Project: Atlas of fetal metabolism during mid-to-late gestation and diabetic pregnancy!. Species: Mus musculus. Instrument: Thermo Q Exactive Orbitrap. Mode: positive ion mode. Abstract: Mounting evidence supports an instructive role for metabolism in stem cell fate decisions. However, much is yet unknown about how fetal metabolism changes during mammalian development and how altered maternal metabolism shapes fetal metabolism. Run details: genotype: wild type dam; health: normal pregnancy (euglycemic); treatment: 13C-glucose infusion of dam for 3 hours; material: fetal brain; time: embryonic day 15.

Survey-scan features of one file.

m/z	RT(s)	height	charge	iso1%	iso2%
212.076	320	3.2e4	-	-	-
238.127	320	3.2e4	-	-	-
192.159	320	2.7e4	-	-	-
215.138	320	2.6e4	-	-	-
244.075	320	2.6e4	-	-	-
246.133	320	2.5e4	-	-	-
192.086	320	2.4e4	-	-	-
206.066	320	2.3e4	-	-	-
200.975	320	2.3e4	-	-	-
112.063	320	2.3e4	-	-	-
429.243	320	2.2e4	-	-	-
104.042	320	2.0e4	-	-	-
112.019	320	2.0e4	-	-	-
138.011	320	1.9e4	-	-	-
201.127	320	1.9e4	-	-	-
247.128	320	1.8e4	-	-	-
180.101	320	1.7e4	-	-	-
169.133	320	1.7e4	-	-	-
155.106	320	1.6e4	-	-	-
230.113	320	1.3e4	-	-	-
248.112	320	1.1e4	-	-	-
212.059	323	1.6e5	-	-	-
212.011	323	1.4e5	-	-	-
212.175	323	1.3e5	-	-	-
224.112	323	1.1e5	-	-	-
212.105	323	1.1e5	-	-	-
158.044	323	1.0e5	-	-	-
212.111	323	8.0e4	-	-	-
266.122	323	5.9e4	-	-	-
249.108	323	5.8e4	-	-	-
192.050	323	4.6e4	-	-	-
212.054	323	3.7e4	-	-	-
348.065	323	3.5e4	-	-	-
391.180	323	2.7e4	-	-	-
217.154	323	2.5e4	-	-	-
112.037	323	2.5e4	-	-	-
250.128	323	2.4e4	-	-	-
238.074	323	2.3e4	-	-	-
113.047	323	2.3e4	-	-	-
104.099	323	2.1e4	-	-	-
146.027	323	2.0e4	-	-	-
104.059	323	2.0e4	-	-	-
493.197	323	1.9e4	-	-	-
112.082	323	1.9e4	-	-	-
186.076	323	1.9e4	-	-	-
199.169	323	1.9e4	-	-	-
112.046	323	1.7e4	-	-	-
198.112	323	1.6e4	-	-	-
169.122	323	1.5e4	-	-	-
198.123	323	1.4e4	-	-	-
217.067	326	9.0e4	-	-	-
204.086	326	7.9e4	-	-	-
245.089	326	6.9e4	-	-	-
292.149	326	6.8e4	-	-	-
118.104	326	5.2e4	-	-	-
347.155	326	3.5e4	-	-	-
312.164	326	3.4e4	-	-	-
492.193	326	3.4e4	-	-	-
182.102	326	3.0e4	-	-	-
329.003	326	3.0e4	-	-	-
248.105	326	3.0e4	-	-	-
194.138	326	2.2e4	-	-	-
448.084	326	1.6e4	-	-	-
118.071	329	2.0e5	-	-	-
356.216	329	1.2e5	-	-	-
244.079	329	8.0e4	-	-	-
330.130	329	7.9e4	-	-	-
130.069	329	4.6e4	-	-	-
212.136	329	4.2e4	-	-	-
164.073	329	3.5e4	-	-	-
218.113	329	3.2e4	-	-	-
166.107	329	3.0e4	-	-	-
339.175	329	2.9e4	-	-	-
277.084	329	2.3e4	-	-	-
152.037	329	2.2e4	-	-	-
435.207	329	1.9e4	-	-	-
272.088	329	1.7e4	-	-	-
509.158	329	1.7e4	-	-	-
147.047	329	1.4e4	-	-	-
378.131	332	1.2e5	1	16	-
130.101	332	8.6e4	-	-	-
282.047	332	7.7e4	-	-	-
130.125	332	4.9e4	-	-	-
188.091	332	4.4e4	-	-	-
477.160	332	4.1e4	-	-	-
304.149	332	3.8e4	-	-	-
245.076	332	3.6e4	-	-	-
155.010	332	3.3e4	-	-	-
196.096	332	2.7e4	-	-	-
172.036	332	2.3e4	-	-	-
193.133	332	2.3e4	-	-	-
127.050	332	2.1e4	-	-	-
215.102	332	1.9e4	-	-	-
187.057	332	1.6e4	-	-	-
373.170	336	2.2e5	1	16	-
267.058	336	2.0e5	1	10	-
194.102	336	1.6e5	-	-	-
212.063	336	1.6e5	-	-	-
395.140	336	1.1e5	-	-	-
130.046	336	8.9e4	-	-	-
